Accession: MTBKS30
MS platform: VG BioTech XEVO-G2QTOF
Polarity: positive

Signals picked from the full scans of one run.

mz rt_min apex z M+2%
82.029 0.99 2.1e2 - -
82.027 1.33 6.1e2 - -
84.044 1.33 1.3e2 - -
244.081 1.37 1.8e2 - -
163.040 2.23 1.4e2 - -
145.028 2.71 3.0e2 - -
135.041 2.71 1.1e2 - -
118.064 2.79 2.8e2 - -
144.077 2.82 2.2e2 - -
287.055 3.14 3.5e3 - -
163.038 3.15 1.2e3 - -
147.043 3.52 7.1e2 - -
303.050 3.92 3.1e3 1 -
85.028 3.93 8.0e1 - -
145.046 3.93 7.9e1 - -
305.064 3.93 3.7e1 - -
287.055 4.19 3.4e3 1 -
85.029 4.19 9.9e1 - -
153.018 4.20 3.7e1 - -
449.112 4.21 2.0e2 - -
590.275 4.60 5.9e2 - -
591.282 4.61 5.4e2 - -
265.157 5.23 2.2e2 - -
591.284 5.25 1.3e3 - -
283.166 5.25 2.4e2 1 -
422.202 5.26 2.7e2 - -
125.061 5.37 2.1e1 - -
505.276 5.54 8.0e1 - -
299.167 5.59 2.1e1 - -
169.086 5.88 1.6e3 1 -
1171.454 5.88 3.9e2 - -
451.244 5.88 2.7e2 - -
1072.511 5.89 8.9e1 - -
123.084 6.04 5.0e1 - -
423.289 6.71 1.8e3 - -
406.280 6.71 7.0e1 - -
291.210 6.76 3.9e1 - -
123.079 6.89 3.1e2 - -
209.101 6.90 6.4e1 - -
469.258 6.91 4.7e3 - -
283.170 6.91 3.0e3 - -
470.262 6.91 2.7e3 - -
169.085 6.91 2.5e3 - -
265.159 6.91 1.7e3 - -
434.243 6.91 1.1e3 - -
237.131 6.91 1.5e2 - -
153.089 6.92 4.2e1 - -
608.260 10.81 2.6e2 - -
548.245 10.89 4.2e1 - -
639.279 10.91 2.9e2 - -
593.277 11.17 5.3e4 1 9
102.127 12.46 1.2e2 - -
